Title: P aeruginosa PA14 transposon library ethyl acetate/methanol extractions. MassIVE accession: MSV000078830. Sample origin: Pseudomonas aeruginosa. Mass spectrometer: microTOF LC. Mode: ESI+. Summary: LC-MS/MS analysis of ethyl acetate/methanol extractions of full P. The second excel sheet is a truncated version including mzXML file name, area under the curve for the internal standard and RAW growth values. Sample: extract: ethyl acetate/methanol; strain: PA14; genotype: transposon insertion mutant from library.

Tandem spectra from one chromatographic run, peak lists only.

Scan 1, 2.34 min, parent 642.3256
473.251	43
472.374	15
472.232	100
455.214	16
358.169	22
355.157	48
313.159	16
312.154	23
285.188	15
258.100	14
241.081	17
226.118	97
214.152	23
213.160	13
198.120	50
115.083	18
86.098	16
70.071	26

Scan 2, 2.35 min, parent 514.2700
415.215	14
318.146	9
309.188	8
304.137	10
303.138	11
290.107	8
284.119	12
251.135	8
238.175	9
230.158	20
229.154	100
200.136	9
187.073	22
169.129	17
167.064	8
159.085	16
155.084	9
72.081	8

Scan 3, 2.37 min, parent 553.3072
441.248	5
440.256	18
372.103	5
343.187	13
326.197	12
325.184	8
309.141	17
244.127	38
231.117	11
230.114	48
229.152	100
213.100	6
212.105	13
211.143	14
197.135	6
195.078	6
183.145	19
167.077	4

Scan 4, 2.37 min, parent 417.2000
302.146	8
302.062	8
274.156	9
245.152	14
244.164	12
234.130	10
224.077	7
217.126	9
216.120	10
211.133	13
205.108	8
159.064	12
156.086	10
155.079	100
127.085	60
120.082	23
119.973	8
116.074	16

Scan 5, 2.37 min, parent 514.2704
328.225	6
326.223	3
284.126	3
278.096	3
257.090	3
241.112	3
240.101	4
230.162	11
229.154	100
226.106	3
211.145	3
188.064	3
187.071	10
183.154	11
159.076	11
119.081	3
72.082	6
70.066	3

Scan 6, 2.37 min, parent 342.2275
328.149	5
318.123	5
316.159	5
244.170	8
244.034	8
240.117	7
230.158	6
229.153	100
199.172	7
189.075	7
185.022	7
167.147	7
167.081	6
146.022	5
116.067	5
86.098	12
72.081	7
70.066	19

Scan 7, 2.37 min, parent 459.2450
390.145	13
362.185	13
361.192	15
360.189	56
357.203	25
264.150	14
263.137	80
244.134	16
243.134	15
242.147	15
229.155	100
198.115	15
197.127	22
195.107	12
169.136	38
157.097	33
137.075	12
70.066	26

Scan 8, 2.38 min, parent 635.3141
523.724	8
419.232	12
396.364	9
360.187	15
342.181	10
341.178	10
315.182	20
314.171	100
294.176	13
277.082	11
272.070	9
268.163	9
259.082	11
245.126	12
244.130	9
229.153	34
217.122	42
184.078	9

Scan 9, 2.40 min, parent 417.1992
316.987	7
274.159	8
263.128	8
245.131	6
238.116	6
230.157	6
217.128	18
188.066	6
186.037	6
185.169	6
169.147	6
156.084	10
155.079	100
127.086	78
120.079	17
116.070	7
110.070	6
70.063	7

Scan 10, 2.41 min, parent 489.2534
376.181	24
374.202	9
279.133	39
263.135	16
261.125	78
245.119	6
234.131	23
233.128	100
229.151	6
212.151	12
211.144	62
201.117	8
184.148	10
183.148	47
136.074	23
116.069	14
86.096	13
70.065	12

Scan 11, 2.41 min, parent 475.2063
370.138	3
360.186	3
310.124	3
303.204	3
260.185	4
247.071	5
245.131	3
230.154	8
229.153	100
219.075	6
213.089	3
205.095	3
185.091	4
183.147	16
171.073	18
154.061	5
110.076	3
70.066	8

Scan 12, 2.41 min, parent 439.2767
344.785	8
336.211	7
327.207	21
326.209	77
324.229	11
306.217	8
253.078	11
230.157	34
229.157	100
213.123	9
212.144	16
211.143	94
190.815	8
183.148	93
168.013	9
155.073	9
98.057	14
86.096	20

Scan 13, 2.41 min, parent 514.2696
511.254	9
397.189	7
343.191	7
286.136	6
284.123	13
276.302	7
272.144	9
267.094	6
241.119	7
230.155	12
229.154	100
211.144	11
187.071	21
183.073	6
159.073	14
100.070	6
86.095	12
70.066	13

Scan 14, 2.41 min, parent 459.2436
364.214	6
361.194	22
360.191	54
315.135	7
264.140	33
263.138	100
260.021	7
239.061	6
237.133	6
235.077	6
229.155	20
217.133	7
201.120	6
197.128	32
183.084	7
169.131	9
125.066	6
70.067	11

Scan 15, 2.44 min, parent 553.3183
440.249	15
343.198	13
326.180	8
325.186	23
309.144	13
308.161	4
307.175	4
267.131	5
239.136	6
230.153	14
229.154	100
212.102	34
211.143	13
195.078	6
184.109	8
183.149	11
167.080	5
86.097	4

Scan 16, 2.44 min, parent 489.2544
341.177	7
279.132	24
263.139	23
262.123	14
261.121	49
252.116	7
245.129	29
244.129	8
234.109	12
233.128	100
229.146	8
217.121	8
211.142	87
184.155	8
183.147	40
147.076	7
136.075	35
116.074	16

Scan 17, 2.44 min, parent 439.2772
327.208	9
326.206	52
324.227	5
277.130	3
260.144	3
230.157	14
229.154	100
213.117	4
212.147	6
211.143	49
195.104	4
184.153	6
183.149	40
126.054	9
110.070	4
98.057	6
86.098	8
70.066	11

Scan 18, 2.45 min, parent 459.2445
443.688	3
413.202	3
361.195	16
360.192	65
323.145	3
264.145	6
263.139	100
197.130	14
195.109	4
170.135	5
169.134	21
167.116	3
166.085	3
126.057	5
98.059	4
84.044	3
72.075	5
70.065	15

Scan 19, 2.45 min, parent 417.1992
356.217	10
274.165	26
245.137	11
239.012	10
201.129	10
200.056	12
188.069	10
171.109	10
156.080	20
155.080	100
138.054	11
129.068	11
127.085	59
121.082	10
116.067	12
86.090	11
84.044	12
70.062	14

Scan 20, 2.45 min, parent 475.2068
377.087	9
338.184	8
332.667	10
310.181	8
282.086	7
257.130	10
242.087	7
231.155	7
230.155	12
229.151	100
227.064	7
201.120	7
184.112	9
183.151	11
171.078	16
129.067	7
100.012	7
70.066	7

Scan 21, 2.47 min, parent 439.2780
327.211	13
326.207	75
324.228	2
230.155	7
229.154	100
215.135	2
213.131	3
212.149	3
211.143	33
195.108	4
184.149	3
183.149	40
167.116	5
126.055	4
116.069	3
98.060	10
86.096	14
70.067	8

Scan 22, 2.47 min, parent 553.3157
441.251	6
440.249	14
343.192	13
326.185	6
325.183	22
310.148	6
309.145	22
308.166	7
245.130	8
230.154	11
229.153	100
212.101	24
211.144	14
195.079	6
184.111	10
183.146	14
167.081	10
70.066	8

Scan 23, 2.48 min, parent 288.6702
263.093	8
252.141	15
251.151	15
234.130	9
230.110	14
224.156	22
223.154	54
219.068	9
206.128	15
199.091	9
188.979	8
183.145	12
181.106	10
180.087	9
178.134	44
116.069	19
110.072	100
95.065	9

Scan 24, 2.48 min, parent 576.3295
461.285	12
437.134	9
327.217	9
326.214	14
252.156	34
251.152	88
245.138	13
229.145	12
223.152	100
212.144	10
211.144	51
184.147	11
183.147	51
178.130	17
120.077	12
115.081	9
110.072	12
70.066	15

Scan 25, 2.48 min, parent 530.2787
426.222	8
384.226	11
383.230	10
377.248	7
302.144	10
286.180	20
284.141	16
245.111	7
230.159	15
229.155	100
217.133	8
214.049	7
213.081	8
191.053	8
184.164	8
155.081	28
127.084	32
120.084	8

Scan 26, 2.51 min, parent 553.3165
440.250	34
423.227	9
360.175	8
344.189	10
343.205	11
326.208	35
325.182	14
309.146	15
267.131	16
244.126	45
230.161	12
229.154	100
213.112	10
212.106	13
211.137	16
184.109	8
183.148	16
155.054	7

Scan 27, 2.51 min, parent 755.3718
528.253	3
527.253	6
482.229	6
441.252	11
440.249	64
413.202	5
343.190	7
326.178	5
316.154	6
309.148	6
300.120	4
230.156	7
229.154	100
213.106	4
212.102	39
203.068	7
167.083	6
86.096	3

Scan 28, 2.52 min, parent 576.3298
326.204	37
319.202	17
252.158	19
251.151	100
248.044	16
230.154	22
229.158	45
227.103	14
224.154	26
223.157	97
211.144	54
206.129	22
201.102	14
183.150	37
155.086	17
116.071	19
110.070	21
104.056	13

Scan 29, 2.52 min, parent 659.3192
657.318	27
595.329	16
556.288	17
491.252	32
404.260	17
395.110	15
361.192	20
360.193	14
345.183	14
344.180	100
326.205	17
247.132	22
246.131	20
233.137	14
229.133	17
227.104	52
169.093	27
111.042	13

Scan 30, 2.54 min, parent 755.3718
472.241	7
441.249	13
440.250	64
423.237	6
343.191	5
326.172	6
316.149	9
309.151	7
300.118	4
230.151	10
229.153	100
226.114	6
213.101	8
212.101	59
203.071	8
184.108	7
167.084	7
157.061	6

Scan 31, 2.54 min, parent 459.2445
364.218	9
362.211	5
361.197	16
360.190	92
354.152	5
348.187	6
264.146	19
263.139	100
251.146	6
212.137	5
211.134	8
197.129	10
195.115	9
169.132	25
120.050	5
98.063	10
72.081	10
70.064	11

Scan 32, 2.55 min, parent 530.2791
383.236	6
350.133	5
302.151	9
301.099	5
286.172	17
284.137	6
245.125	6
239.160	5
230.148	5
229.156	100
217.133	9
211.182	5
184.087	4
156.080	8
155.080	21
127.086	26
120.081	11
70.066	9

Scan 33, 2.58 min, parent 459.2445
364.221	8
361.196	11
360.191	76
353.108	4
343.201	4
286.179	4
264.143	15
263.138	100
251.134	5
247.095	5
217.131	7
214.124	4
197.125	17
195.114	4
186.055	4
170.133	4
169.133	25
98.060	6

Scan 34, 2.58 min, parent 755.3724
553.347	7
472.235	9
454.209	7
441.245	17
440.251	65
409.208	8
377.223	7
354.159	10
316.149	10
309.152	13
264.131	9
263.121	8
244.124	11
229.154	100
212.101	41
198.139	7
197.126	8
184.105	21

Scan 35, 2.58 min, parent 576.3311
461.286	11
439.296	18
380.667	10
376.666	11
326.207	34
302.128	11
252.154	22
251.147	100
245.129	10
229.151	40
223.157	87
213.145	11
211.143	62
183.147	28
128.100	10
122.069	10
110.071	32
104.049	10

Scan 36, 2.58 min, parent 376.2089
318.292	10
282.188	10
268.121	9
244.154	10
240.078	14
231.164	9
229.155	100
217.135	13
212.107	10
209.126	10
203.077	11
191.070	10
182.085	10
157.065	14
153.072	13
130.048	10
120.081	46
96.049	10

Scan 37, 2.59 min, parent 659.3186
556.279	11
542.244	7
491.239	16
460.274	7
413.219	10
346.207	6
345.184	12
344.179	100
316.164	6
298.150	14
229.122	13
227.100	13
217.133	11
215.132	10
199.106	9
169.096	16
141.100	18
120.078	8

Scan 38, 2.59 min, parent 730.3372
489.284	3
488.280	11
487.201	6
459.204	4
439.282	3
391.225	4
341.126	4
340.131	13
326.212	3
245.160	5
244.164	100
226.148	6
218.133	3
217.132	20
216.077	2
215.086	3
147.112	9
70.066	5

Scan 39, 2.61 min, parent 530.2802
530.288	3
384.231	4
383.224	14
372.213	3
337.229	5
287.174	6
286.174	16
284.140	6
258.143	3
252.125	6
245.130	9
230.159	14
229.154	100
217.130	15
156.082	3
155.081	27
127.087	11
120.078	3

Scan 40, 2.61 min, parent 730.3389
630.348	3
489.283	3
488.283	7
487.192	7
475.718	2
459.199	4
391.240	6
340.130	8
312.136	2
245.158	6
244.163	100
243.074	2
226.155	18
217.133	26
183.145	2
167.081	3
147.115	6
129.103	4

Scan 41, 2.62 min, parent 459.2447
441.207	4
368.655	4
364.229	8
361.193	10
360.192	88
264.138	21
263.138	100
213.131	4
211.140	4
205.105	4
197.129	12
169.132	22
167.118	6
153.147	7
129.061	5
98.061	8
84.079	5
70.065	6

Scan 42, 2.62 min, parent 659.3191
659.326	4
491.243	13
413.223	9
345.183	12
344.181	100
326.160	5
316.169	9
298.154	4
247.126	6
245.122	7
230.124	5
229.119	19
227.101	31
217.134	5
199.103	13
169.094	9
141.101	13
120.081	5

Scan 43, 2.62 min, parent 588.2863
378.158	15
374.168	10
345.188	37
344.182	100
326.174	15
310.675	11
263.135	22
246.120	15
245.123	12
229.118	24
227.099	51
221.072	10
217.134	55
213.086	10
199.105	28
183.118	12
127.106	12
120.078	27

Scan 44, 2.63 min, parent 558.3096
457.652	4
361.194	25
360.191	100
359.304	4
327.214	6
326.169	4
264.141	12
263.138	73
230.150	4
211.138	4
199.133	5
195.111	7
191.123	4
187.082	3
171.147	8
127.048	4
126.056	6
98.057	3

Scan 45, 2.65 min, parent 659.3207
588.308	4
492.251	5
491.250	12
413.215	3
374.173	5
345.184	11
344.181	100
316.164	9
298.153	5
247.131	5
245.119	7
229.117	13
227.102	40
217.133	7
199.106	19
169.095	25
141.102	13
120.081	5

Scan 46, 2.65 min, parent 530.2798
443.232	5
384.233	4
383.230	12
376.221	4
302.152	5
286.174	11
284.132	6
278.128	4
270.139	3
267.109	3
245.133	4
230.153	9
229.155	100
217.135	18
183.142	4
155.079	31
127.086	21
120.081	10

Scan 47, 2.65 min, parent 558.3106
430.194	3
361.194	19
360.192	90
342.163	3
330.149	3
276.122	3
265.144	3
264.140	18
263.138	100
229.145	5
213.124	3
199.144	4
195.974	3
195.114	6
172.161	3
171.150	11
169.133	3
167.119	3

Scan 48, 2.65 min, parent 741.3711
594.328	22
513.292	30
512.290	86
497.276	17
485.285	18
484.285	70
371.212	19
365.215	34
337.224	61
284.139	22
252.141	16
245.130	30
230.113	100
229.148	19
217.133	33
185.160	16
183.150	29
155.081	46

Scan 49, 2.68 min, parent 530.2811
393.206	3
384.223	4
383.227	7
376.217	3
302.153	3
286.175	8
284.128	6
245.126	7
230.154	10
229.152	100
218.130	4
217.135	9
183.148	4
155.080	25
128.088	3
127.086	20
120.079	4
70.069	7

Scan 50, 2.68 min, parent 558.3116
389.063	2
362.194	6
361.337	3
361.196	26
360.190	100
344.179	2
326.214	3
264.144	14
263.137	98
232.261	3
230.151	3
218.144	2
199.143	5
195.112	9
171.147	5
167.105	3
166.085	5
70.066	4

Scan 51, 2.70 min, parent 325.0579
294.182	7
279.064	15
227.074	9
224.049	14
205.081	10
201.138	10
192.032	14
191.042	12
190.032	100
186.081	8
180.049	11
172.039	48
160.022	9
146.025	20
137.000	17
120.042	9
95.068	9
70.071	13

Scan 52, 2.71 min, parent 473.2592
329.131	7
269.124	6
263.146	6
247.086	7
245.124	20
237.124	10
230.161	12
229.154	100
224.068	6
218.135	8
217.133	42
215.136	10
212.086	5
204.023	6
183.145	11
169.064	8
151.048	6
70.065	8

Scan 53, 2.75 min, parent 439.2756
327.212	24
326.206	62
324.235	5
244.130	6
230.150	5
229.153	100
215.132	7
212.153	10
211.142	81
195.118	14
184.145	20
183.149	41
182.051	5
167.153	5
126.052	9
98.052	6
86.094	5
70.060	5

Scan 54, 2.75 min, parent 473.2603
410.163	7
376.215	8
373.149	6
318.112	8
302.118	6
256.059	6
245.130	14
240.216	6
231.150	7
230.157	23
229.153	100
219.974	5
218.137	17
217.130	43
196.099	5
156.079	7
136.047	8
70.061	8

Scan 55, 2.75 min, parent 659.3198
588.294	9
569.268	6
513.260	7
413.219	11
360.193	9
345.184	23
344.185	100
316.162	18
300.160	6
298.150	9
261.112	6
245.122	12
229.131	17
227.101	25
199.102	9
170.105	6
169.092	15
106.048	7

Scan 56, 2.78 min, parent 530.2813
302.150	4
284.138	7
274.153	3
245.129	3
230.158	10
229.155	100
217.132	3
183.149	3
156.085	4
155.081	28
127.087	23
120.081	3
70.065	5

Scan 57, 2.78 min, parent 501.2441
365.213	20
337.225	33
301.196	11
261.121	26
252.135	25
245.127	17
240.171	24
233.125	27
230.114	100
229.096	16
217.134	26
213.084	23
205.136	10
204.138	20
183.149	31
155.081	34
136.078	19
70.064	29

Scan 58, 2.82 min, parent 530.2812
376.223	3
302.152	3
284.142	4
274.155	4
230.157	12
229.155	100
217.131	4
183.150	3
156.082	3
155.081	27
128.092	2
127.087	22
120.081	3

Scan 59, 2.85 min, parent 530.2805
302.155	6
284.139	4
274.150	3
245.130	3
230.157	6
229.154	100
228.112	2
217.131	6
183.149	2
155.080	21
127.086	20
120.079	8
70.066	3

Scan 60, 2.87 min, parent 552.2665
451.903	10
439.194	9
438.201	10
407.225	8
342.156	9
324.241	22
324.126	18
306.231	11
229.152	100
223.142	8
219.115	8
213.118	9
211.145	22
207.057	9
199.073	10
183.145	10
120.084	9
86.096	17
